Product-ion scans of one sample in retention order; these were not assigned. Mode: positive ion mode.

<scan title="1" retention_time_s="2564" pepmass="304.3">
<mz>86.9 124.2 212.2 213.2 243.5 259.0 262.2 262.8 265.1 304.3 304.6</mz>
<rel_int>15 10 23 16 12 18 13 14 2 100 3</rel_int>
</scan>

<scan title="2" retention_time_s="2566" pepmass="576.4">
<mz>104.1 147.0 184.1 186.8 237.9 264.3 299.1 369.3 371.4 377.2 475.3 499.9 515.3 515.3 515.4 557.4 572.9 573.4 573.4 573.4 573.5 574.4 574.4 574.5 576.0 576.3 576.4 576.5</mz>
<rel_int>25 16 44 8 16 16 18 18 14 13 11 13 14 20 16 15 11 25 13 18 8 31 31 18 11 16 100 8</rel_int>
</scan>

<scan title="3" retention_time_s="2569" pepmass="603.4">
<mz>81.3 104.1 104.1 147.0 195.0 196.0 213.0 344.3 395.4 412.4 447.4 476.3 541.4 557.4 569.5 578.6 591.6 599.8 599.9 600.0 600.3 600.4 600.6 601.4 601.5 603.4 603.5 603.5</mz>
<rel_int>10 8 8 9 14 8 7 7 8 6 7 7 10 10 8 8 10 7 7 9 10 14 6 15 10 100 8 11</rel_int>
</scan>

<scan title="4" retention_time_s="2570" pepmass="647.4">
<mz>58.6 152.3 164.9 179.1 184.1 189.0 191.1 246.4 262.3 338.0 409.2 470.4 541.3 547.2 561.4 568.9 579.5 591.5 628.6 630.7 644.3 644.5 644.6 645.4 645.5 645.6 647.4 647.6</mz>
<rel_int>12 10 15 18 12 17 26 9 16 18 22 20 11 12 11 17 12 9 12 8 14 9 16 26 18 18 100 22</rel_int>
</scan>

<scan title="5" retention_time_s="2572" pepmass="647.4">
<mz>47.0 54.3 182.6 237.2 264.3 272.6 336.1 341.2 395.6 507.5 562.4 578.5 586.4 607.9 626.4 628.6 629.6 629.7 643.6 644.4 644.5 644.6 645.4 645.5 647.2 647.4 647.5 647.6</mz>
<rel_int>11 25 18 18 20 19 17 18 9 16 13 19 15 24 15 16 16 13 12 9 17 17 21 19 9 100 15 24</rel_int>
</scan>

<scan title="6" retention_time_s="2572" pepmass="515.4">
<mz>112.1 125.0 280.0 375.0 446.3 446.3 451.4 458.5 469.4 510.9 512.3 512.4 513.2 513.3 513.4 513.4 515.4 515.7</mz>
<rel_int>20 3 26 4 18 20 20 19 17 20 12 9 14 18 13 17 100 10</rel_int>
</scan>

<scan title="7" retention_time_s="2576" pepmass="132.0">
<mz>122.0</mz>
<rel_int>100</rel_int>
</scan>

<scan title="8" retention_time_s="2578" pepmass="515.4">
<mz>131.5 275.7 299.5 301.9 336.7 355.5 363.2 377.2 387.3 388.3 391.6 432.5 457.3 458.3 500.4 512.1 513.3 513.3 513.4 515.4</mz>
<rel_int>2 7 10 2 12 9 11 16 7 11 7 6 5 10 6 11 15 11 12 100</rel_int>
</scan>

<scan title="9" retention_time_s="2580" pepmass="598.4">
<mz>92.6 104.1 228.2 303.3 395.3 396.4 397.6 407.2 455.3 483.2 502.5 541.3 541.4 542.3 563.2 577.6 595.4 595.9 595.9 596.4 598.2 598.4</mz>
<rel_int>4 11 12 8 9 7 5 8 7 5 8 22 6 7 6 6 11 11 9 10 11 100</rel_int>
</scan>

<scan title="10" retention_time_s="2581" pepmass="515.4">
<mz>130.2 208.5 255.1 268.3 288.9 303.1 362.3 373.3 375.9 387.3 398.3 399.1 402.3 423.6 467.3 469.4 470.3 471.6 476.2 481.3 513.3 513.4 515.3 515.4 515.4 515.4 515.4 515.7</mz>
<rel_int>7 10 7 10 7 8 12 5 7 12 12 9 7 5 8 9 7 9 8 9 8 10 7 100 17 14 7 5</rel_int>
</scan>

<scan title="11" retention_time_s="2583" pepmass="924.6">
<mz>115.1 122.1 147.0 197.1 242.0 488.3 554.9 571.5 618.4 626.5 651.5 673.5 674.5 696.5 713.5 768.6 797.5 798.5 856.6 856.8 916.0 920.6 920.8 922.0 922.6 923.0 924.6 924.7</mz>
<rel_int>20 20 22 17 16 17 21 25 21 20 16 41 18 17 20 21 17 23 49 16 22 19 18 100 17 38 25 18</rel_int>
</scan>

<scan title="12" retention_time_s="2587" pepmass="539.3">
<mz>89.3 91.0 135.1 149.0 221.2 245.2 262.3 264.3 280.3 284.3 299.1 301.1 334.9 356.3 364.5 491.3 518.5 519.5 529.4 531.0 536.3 536.6 537.3 537.4 537.6 539.3 539.5</mz>
<rel_int>4 24 20 31 23 26 25 30 32 28 24 34 26 27 9 30 16 22 25 10 14 25 23 23 21 100 31</rel_int>
</scan>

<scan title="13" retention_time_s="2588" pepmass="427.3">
<mz>95.8 143.2 210.1 231.6 243.8 298.4 311.3 311.3 384.1 411.3 418.1 424.3 424.3 425.2 425.2 425.3 425.3 427.3</mz>
<rel_int>23 15 28 4 4 4 30 12 34 21 21 28 26 36 34 32 14 100</rel_int>
</scan>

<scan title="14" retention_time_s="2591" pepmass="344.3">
<mz>97.9 109.1 158.3 184.1 240.3 240.5 255.2 264.3 265.3 266.3 298.3 316.1 318.5 327.2 327.3 344.3 344.3</mz>
<rel_int>24 25 3 16 29 24 22 16 31 31 19 16 31 22 18 100 16</rel_int>
</scan>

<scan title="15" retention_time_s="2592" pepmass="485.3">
<mz>107.1 115.7 123.8 141.1 167.0 199.0 216.1 260.8 310.2 333.6 403.3 404.3 404.3 425.3 426.3 427.3 440.4 441.3 482.7 483.3 483.4 483.4 485.0 485.3 485.4 485.4</mz>
<rel_int>14 3 3 3 20 15 11 19 6 3 6 22 17 14 15 14 11 10 9 14 14 23 9 100 23 14</rel_int>
</scan>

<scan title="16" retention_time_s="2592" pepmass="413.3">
<mz>54.8 150.9 253.9 325.1 371.2 373.2 410.3 411.3 413.3 413.3 413.3</mz>
<rel_int>4 4 10 4 35 24 29 21 46 26 100</rel_int>
</scan>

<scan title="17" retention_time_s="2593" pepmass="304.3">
<mz>91.1 109.8 118.0 137.0 175.1 212.2 213.2 213.7 227.6 238.1 247.2 247.3 286.9 289.3 300.3 301.3 304.3 304.5</mz>
<rel_int>27 3 20 19 19 22 25 3 13 16 15 25 34 13 5 18 100 5</rel_int>
</scan>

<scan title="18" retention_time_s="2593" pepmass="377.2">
<mz>87.0 144.4 184.1 275.0 377.2 377.2 377.3</mz>
<rel_int>4 16 34 26 16 100 29</rel_int>
</scan>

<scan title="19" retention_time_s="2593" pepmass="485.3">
<mz>117.1 246.3 319.3 328.2 328.2 351.2 364.0 369.5 425.6 441.3 478.1 482.3 482.3 483.3 483.3 483.4 483.4 483.6 485.1 485.2 485.3 485.4</mz>
<rel_int>28 8 22 22 17 12 9 20 18 17 10 13 20 26 22 23 12 6 12 19 100 42</rel_int>
</scan>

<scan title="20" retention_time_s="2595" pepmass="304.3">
<mz>74.1 74.7 90.2 108.0 121.0 157.9 176.6 179.0 195.9 212.2 212.3 213.2 302.3 304.3 304.3</mz>
<rel_int>15 12 15 15 16 22 10 15 15 19 19 11 10 100 20</rel_int>
</scan>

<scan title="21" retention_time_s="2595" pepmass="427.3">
<mz>245.2 249.2 257.2 307.3 331.0 360.1 370.3 381.3 387.3 395.7 410.3 424.9 425.3 427.3 427.3 427.4</mz>
<rel_int>8 18 19 14 10 2 11 15 9 2 18 10 13 13 100 20</rel_int>
</scan>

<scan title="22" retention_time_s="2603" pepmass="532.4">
<mz>82.2 168.6 183.5 184.1 186.0 215.1 262.3 274.5 341.0 390.6 395.4 472.1 473.3 489.3 500.5 518.5 518.5 529.4 529.4 530.3 530.4 530.4 532.3 532.4 532.4 532.6</mz>
<rel_int>7 31 7 41 7 41 60 55 38 7 30 53 37 41 34 59 37 40 47 30 44 53 26 100 53 51</rel_int>
</scan>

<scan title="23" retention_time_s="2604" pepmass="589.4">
<mz>122.0 184.1 261.1 289.1 294.1 311.3 336.3 385.5 395.3 422.3 424.3 445.3 454.4 530.8 554.4 554.9 558.7 565.6 571.5 579.2 583.6 587.4 587.4 587.5 587.5 587.7 589.4 589.5</mz>
<rel_int>11 13 12 17 15 16 12 8 13 7 10 13 12 10 27 14 8 9 5 13 4 10 11 13 13 4 100 7</rel_int>
</scan>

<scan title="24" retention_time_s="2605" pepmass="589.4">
<mz>231.2 357.2 379.3 478.4 490.4 491.2 506.3 515.3 519.3 523.3 527.4 530.9 539.2 548.9 551.3 552.7 554.3 554.4 555.1 570.4 573.5 581.0 585.9 587.4 587.5 587.5 589.4 589.6</mz>
<rel_int>9 7 6 9 5 5 6 10 12 8 10 7 4 8 6 8 9 20 6 9 6 3 12 12 6 10 100 9</rel_int>
</scan>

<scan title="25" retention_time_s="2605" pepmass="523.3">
<mz>82.2 101.0 121.0 144.5 183.7 185.1 307.7 309.3 339.3 413.8 415.1 420.9 454.3 463.3 465.3 469.4 481.2 521.3 521.3 523.2 523.3 523.4 523.4 523.5 523.6 523.6</mz>
<rel_int>17 13 14 3 11 22 16 6 16 21 16 15 21 24 11 21 12 10 15 25 100 23 28 10 20 11</rel_int>
</scan>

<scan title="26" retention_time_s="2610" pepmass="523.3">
<mz>45.4 159.4 164.0 166.1 181.0 309.2 321.5 322.2 395.2 433.1 463.4 500.9 507.2 515.6 518.0 519.1 519.5 521.4 523.3 523.4 523.6</mz>
<rel_int>3 31 30 35 21 22 35 22 14 18 20 19 16 16 9 8 19 16 100 36 24</rel_int>
</scan>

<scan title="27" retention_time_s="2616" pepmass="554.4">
<mz>125.0 142.9 144.9 166.1 184.1 266.3 272.3 276.2 284.3 313.2 412.3 515.3 519.3 525.3 538.5 539.5 542.3 543.4 550.2 550.9 551.3 551.6 552.4 552.4 554.0 554.4 554.5 554.5</mz>
<rel_int>10 9 8 10 10 16 7 11 13 9 12 10 12 9 9 7 10 8 8 8 19 16 7 7 8 100 11 14</rel_int>
</scan>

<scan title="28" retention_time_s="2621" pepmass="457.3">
<mz>141.1 161.1 163.1 181.3 261.0 261.3 261.7 264.0 286.4 321.0 322.2 376.3 380.8 413.3 431.0 438.5 453.0 454.3 455.3 457.0 457.4 457.6</mz>
<rel_int>13 15 19 11 9 6 11 5 15 11 15 8 7 12 6 9 5 14 18 11 100 5</rel_int>
</scan>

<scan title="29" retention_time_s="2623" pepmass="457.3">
<mz>144.3 203.8 235.6 241.6 267.5 289.9 308.7 327.0 353.2 355.1 397.2 413.3 416.4 435.4 452.9 455.2 455.3 457.1 457.4 457.5 457.6</mz>
<rel_int>9 5 9 8 14 10 13 12 5 4 6 12 9 2 5 11 9 9 100 6 5</rel_int>
</scan>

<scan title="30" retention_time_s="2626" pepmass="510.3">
<mz>142.9 147.1 197.6 205.2 295.7 347.3 370.4 388.3 406.3 454.6 455.4 473.8 504.1 507.3 507.8 507.9 508.3 510.2 510.3 510.4 510.5 510.5 510.6 510.7</mz>
<rel_int>17 17 4 6 16 14 12 9 10 8 6 17 9 12 13 12 3 4 100 13 14 3 17 4</rel_int>
</scan>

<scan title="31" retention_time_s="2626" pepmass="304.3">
<mz>108.4 127.7 143.9 147.0 170.1 196.7 212.2 212.3 219.5 223.1 243.8 275.2 302.1 302.3 304.3 304.3</mz>
<rel_int>5 39 5 26 29 33 22 36 21 39 5 28 23 22 100 36</rel_int>
</scan>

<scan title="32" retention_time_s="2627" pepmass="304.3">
<mz>91.1 92.1 126.4 154.4 158.4 198.8 212.2 213.2 216.8 220.9 245.5 261.3 302.1 304.2 304.3 304.4</mz>
<rel_int>39 20 22 23 4 18 30 27 9 23 21 23 19 25 100 29</rel_int>
</scan>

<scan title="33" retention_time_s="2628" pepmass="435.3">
<mz>87.4 129.1 177.2 197.0 219.2 220.2 263.3 296.2 301.7 353.3 375.2 378.9 381.9 388.8 432.1 432.2 433.0 433.2 433.2 435.1 435.3 435.5</mz>
<rel_int>19 14 12 19 16 16 11 12 18 14 12 25 10 18 8 11 6 21 12 12 100 5</rel_int>
</scan>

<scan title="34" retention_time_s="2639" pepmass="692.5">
<mz>62.0 109.1 118.7 142.0 143.0 149.5 183.4 184.1 390.3 416.2 517.4 523.5 550.2 552.5 554.4 605.4 637.3 645.3 658.6 688.6 689.5 689.5 689.6 690.5 692.5 692.5 692.5 692.9</mz>
<rel_int>17 18 19 15 18 18 15 100 16 14 16 15 17 17 14 15 15 16 21 15 15 16 15 15 17 22 51 24</rel_int>
</scan>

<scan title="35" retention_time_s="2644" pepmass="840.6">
<mz>91.1 125.0 147.0 149.1 184.1 185.1 186.1 253.2 632.6 646.5 653.6 654.5 671.5 672.5 673.5 780.5 781.5 781.6 828.5 829.5 829.6 836.6 837.5 837.6 838.6 838.6 840.6 840.7</mz>
<rel_int>23 22 100 22 72 29 33 23 30 38 30 38 26 29 22 25 28 45 49 30 34 54 89 89 26 33 28 32</rel_int>
</scan>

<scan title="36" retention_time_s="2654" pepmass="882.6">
<mz>66.0 121.1 147.0 184.1 185.1 186.1 199.2 217.1 262.1 264.3 296.1 319.3 499.9 679.7 697.5 698.5 698.5 699.3 700.5 782.5 806.6 812.6 877.5 878.6 879.6 879.6 880.6 882.6</mz>
<rel_int>31 32 100 76 36 32 33 38 42 66 35 35 33 44 35 40 33 42 33 36 41 33 31 38 34 65 49 60</rel_int>
</scan>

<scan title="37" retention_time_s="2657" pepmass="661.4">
<mz>179.2 184.1 194.6 258.0 335.2 349.2 379.3 403.3 439.3 443.2 490.3 495.3 496.3 502.5 551.3 575.4 596.5 607.4 612.1 630.5 641.5 658.4 658.4 658.5 659.5 659.6 661.4 661.8</mz>
<rel_int>23 45 23 24 29 36 40 65 23 25 26 50 30 41 23 25 31 37 23 40 41 48 39 32 39 23 100 27</rel_int>
</scan>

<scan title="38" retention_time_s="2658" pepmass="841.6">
<mz>122.6 147.0 163.0 164.0 184.1 645.5 646.5 654.6 661.5 721.5 769.5 771.5 780.6 781.5 782.5 785.4 785.5 797.5 828.6 829.6 834.6 837.5 837.6 838.5 838.6 839.3 839.6 841.6</mz>
<rel_int>16 28 37 18 100 23 19 22 32 17 23 20 31 43 28 22 23 16 51 51 19 32 28 18 46 17 20 18</rel_int>
</scan>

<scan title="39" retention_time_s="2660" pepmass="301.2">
<mz>62.4 91.1 154.6 160.6 164.3 194.0 197.7 211.1 212.2 223.0 256.8 286.2 299.1 299.4 301.2</mz>
<rel_int>34 36 5 23 5 46 5 30 25 20 5 41 34 21 100</rel_int>
</scan>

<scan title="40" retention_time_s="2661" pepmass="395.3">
<mz>112.4 157.5 167.0 167.1 184.1 211.0 212.2 240.2 257.1 262.1 282.8 287.4 296.0 331.2 335.3 339.4 373.2 377.2 388.6 392.1 393.2 394.9 395.3 395.6</mz>
<rel_int>10 12 14 3 6 2 1 10 12 7 10 1 7 10 11 11 17 10 15 3 7 3 100 4</rel_int>
</scan>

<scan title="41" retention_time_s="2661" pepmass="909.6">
<mz>56.9 184.1 202.1 252.2 282.2 391.3 522.5 586.5 597.5 601.7 645.5 721.5 722.5 730.6 765.6 768.6 769.6 782.6 795.6 815.5 879.1 894.6 897.6 905.7 906.6 907.5 909.4 909.7</mz>
<rel_int>31 66 44 36 44 32 39 34 41 32 33 39 32 32 33 35 39 34 44 36 43 32 32 39 75 34 51 100</rel_int>
</scan>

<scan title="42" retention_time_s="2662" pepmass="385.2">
<mz>184.2 263.8 283.3 287.1 311.3 314.5 322.6 338.3 338.7 339.8 350.4 371.2 383.3 383.3 383.3 385.2 385.3</mz>
<rel_int>28 22 27 23 22 13 14 18 29 26 13 10 19 35 23 100 26</rel_int>
</scan>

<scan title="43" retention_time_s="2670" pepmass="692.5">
<mz>65.2 111.1 112.3 158.9 176.3 184.1 185.1 218.9 322.5 474.5 548.5 549.5 550.5 551.5 553.5 559.5 590.1 594.2 596.4 603.5 607.5 653.3 675.9 689.6 690.5 692.5 692.5 692.6</mz>
<rel_int>13 12 11 13 14 100 42 16 11 11 12 11 10 13 13 10 12 10 15 10 10 14 11 11 14 20 33 35</rel_int>
</scan>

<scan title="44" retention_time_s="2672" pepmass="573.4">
<mz>136.1 276.0 398.6 417.3 499.2 513.9 515.4 527.4 529.4 569.4 570.3 571.3 571.4 573.3 573.3 573.3 573.4 573.5</mz>
<rel_int>32 21 4 27 27 14 7 27 27 12 15 25 19 19 20 25 100 29</rel_int>
</scan>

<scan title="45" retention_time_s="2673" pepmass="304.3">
<mz>65.7 78.7 130.0 164.1 199.0 212.2 237.3 259.3 278.9 286.6 302.1 304.3 304.3 304.6 304.6</mz>
<rel_int>16 12 2 18 12 40 7 20 14 19 14 10 100 8 7</rel_int>
</scan>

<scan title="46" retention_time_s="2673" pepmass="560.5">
<mz>140.1 164.0 262.7 264.3 276.1 281.3 285.3 288.7 301.2 304.2 397.7 400.2 422.4 461.4 514.4 539.4 541.3 543.4 546.5 553.4 557.4 557.5 558.3 558.5 558.5 560.1 560.5 560.6</mz>
<rel_int>25 27 21 26 22 25 25 25 30 18 29 18 27 16 14 19 19 18 12 18 45 21 28 38 21 14 100 37</rel_int>
</scan>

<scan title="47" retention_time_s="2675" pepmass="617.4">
<mz>109.1 143.1 158.9 171.1 244.0 262.3 294.2 313.3 363.1 483.3 529.4 540.7 547.3 557.5 560.3 561.4 572.0 572.5 575.7 601.5 614.4 614.5 615.4 615.4 615.6 615.8 617.4 617.5</mz>
<rel_int>13 15 11 10 12 25 12 16 13 11 12 10 13 11 10 10 9 10 10 9 10 10 9 11 12 11 100 16</rel_int>
</scan>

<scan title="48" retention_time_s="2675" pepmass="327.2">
<mz>101.8 207.2 213.4 219.3 239.9 248.4 250.4 254.1 258.2 271.1 278.9 297.2 325.2 325.2 327.2</mz>
<rel_int>24 17 4 7 18 22 15 27 24 27 21 29 20 27 100</rel_int>
</scan>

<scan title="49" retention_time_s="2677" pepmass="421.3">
<mz>67.7 99.0 106.1 128.2 128.4 274.1 293.1 305.3 351.2 353.3 354.1 370.3 419.3 419.3 419.3 421.2 421.2 421.3</mz>
<rel_int>32 23 4 36 40 22 29 24 28 12 26 21 26 10 25 27 28 100</rel_int>
</scan>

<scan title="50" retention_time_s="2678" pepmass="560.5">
<mz>107.0 211.3 234.5 293.2 438.4 473.3 550.5 554.5 557.5 558.3 558.5 560.2 560.5</mz>
<rel_int>17 33 13 28 28 23 13 22 24 33 23 33 100</rel_int>
</scan>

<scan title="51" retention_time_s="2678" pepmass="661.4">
<mz>95.1 185.1 287.0 309.3 311.3 315.7 332.9 361.2 363.2 383.1 437.2 446.0 495.3 510.3 515.2 517.4 542.5 551.3 600.4 617.6 644.4 658.5 658.6 659.4 659.5 659.8 661.3 661.5</mz>
<rel_int>15 15 14 18 11 21 12 23 15 17 18 15 11 21 17 12 13 12 18 12 18 12 24 12 14 14 13 100</rel_int>
</scan>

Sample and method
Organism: Mus musculus
Mass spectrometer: maXis
Material: intestine
Project: Autism MIA mouse model 20140808
Tags: proteomics
